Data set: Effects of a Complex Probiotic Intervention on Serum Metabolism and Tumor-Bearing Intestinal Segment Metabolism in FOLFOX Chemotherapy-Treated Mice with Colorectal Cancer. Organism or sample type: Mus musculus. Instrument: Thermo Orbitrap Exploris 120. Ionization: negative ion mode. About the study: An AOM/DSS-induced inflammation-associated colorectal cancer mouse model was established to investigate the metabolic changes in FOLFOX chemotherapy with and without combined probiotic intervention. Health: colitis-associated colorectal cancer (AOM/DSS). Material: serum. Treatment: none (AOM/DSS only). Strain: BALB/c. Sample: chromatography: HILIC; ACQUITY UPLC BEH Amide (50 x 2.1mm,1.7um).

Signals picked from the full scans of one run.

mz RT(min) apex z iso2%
287.087 0.69 3.8e6 1 -
111.019 0.69 3.7e6 - -
898.576 0.69 2.3e6 1 -
498.287 0.71 3.6e6 1 -
131.071 0.72 4.0e6 - -
257.174 0.72 3.2e6 1 -
375.252 0.73 2.9e6 1 -
225.112 0.73 2.5e6 1 -
553.299 0.73 2.1e6 1 -
242.175 0.75 7.6e6 1 -
509.286 0.76 2.4e6 1 -
844.566 0.78 4.1e6 1 -
846.578 0.79 2.8e6 - -
507.271 0.79 2.3e6 1 -
872.597 0.82 2.5e6 1 -
265.055 0.83 1.2e7 1 2
287.015 0.83 4.4e6 1 8
280.066 0.83 2.7e6 - -
87.008 0.84 1.4e8 - -
169.011 0.84 1.8e6 1 -
88.012 0.87 5.3e6 - -
197.006 0.87 4.2e6 1 -
191.019 0.92 1.9e6 1 -
307.028 0.93 2.6e6 1 -
129.019 0.93 2.4e6 - -
197.031 0.94 1.0e8 1 1
417.051 0.94 5.6e6 1 3
433.024 0.94 3.2e6 1 7
391.283 0.94 2.6e6 1 -
87.008 0.97 7.2e7 - -
117.055 0.98 5.7e6 - -
204.066 0.99 4.3e6 1 -
89.024 1.07 5.5e6 - -
141.016 1.09 4.5e6 1 -
87.008 1.10 1.3e7 - -
89.024 1.10 6.9e6 - -
149.045 1.11 1.0e7 1 1
209.066 1.11 3.1e6 1 -
185.021 1.15 1.8e7 1 34
243.061 1.15 1.6e7 1 1
306.056 1.15 6.3e6 1 2
228.027 1.15 5.3e6 1 33
94.925 1.15 2.5e6 - -
226.011 1.15 1.9e6 1 33
279.038 1.16 5.8e7 1 32
213.016 1.16 2.0e7 1 33
226.995 1.16 3.8e6 1 31
284.087 1.17 2.8e6 1 -
108.901 1.17 2.7e6 - -
320.064 1.17 2.3e6 1 32
792.528 1.17 2.0e6 1 -
281.053 1.25 1.5e7 1 32
124.991 1.37 3.8e6 1 5
124.991 1.50 3.6e6 - -
157.036 1.54 1.0e8 1 1
193.012 1.54 8.0e6 1 32
114.030 1.54 4.1e6 1 -
97.004 1.54 2.7e6 - -
841.596 1.59 2.2e6 1 48
206.081 1.69 7.4e6 - -
166.017 1.69 3.7e6 - -
258.990 1.70 4.9e6 - -
117.019 1.70 2.6e6 - -
196.027 1.70 2.1e6 - -
152.001 1.70 1.9e6 - -
192.066 1.71 4.4e7 1 -
847.642 1.71 1.6e7 1 42
181.050 1.71 1.3e7 1 -
245.011 1.71 1.1e7 - -
300.038 1.71 8.4e6 - -
103.040 1.71 7.9e6 1 -
845.627 1.71 7.1e6 1 -
819.612 1.71 5.2e6 1 50
92.928 1.71 4.8e6 - -
188.034 1.71 4.6e6 - -
139.984 1.71 3.8e6 - -
791.580 1.71 3.7e6 1 -
228.042 1.71 3.5e6 - -
833.627 1.71 2.8e6 1 46
108.901 1.71 2.2e6 - -
134.894 1.71 2.2e6 - -
204.065 1.71 2.1e6 - -
817.596 1.71 2.1e6 1 -
199.037 1.72 4.1e7 1 34
765.563 1.72 1.9e7 1 40
763.549 1.72 7.9e6 - -
793.593 1.72 3.1e6 1 42
129.019 1.72 3.0e6 - -
811.466 1.72 3.0e6 1 91
751.549 1.72 2.4e6 1 39
180.999 1.72 2.3e6 - -
883.529 1.72 1.9e6 1 -
737.535 1.73 1.0e8 1 39
263.058 1.73 1.4e7 1 -
223.081 1.73 8.7e6 1 -
242.996 1.73 4.7e6 - -
795.492 1.73 4.4e6 1 69
82.060 1.73 2.0e6 - -
735.518 1.75 1.3e7 1 -
89.024 1.75 6.0e6 1 -
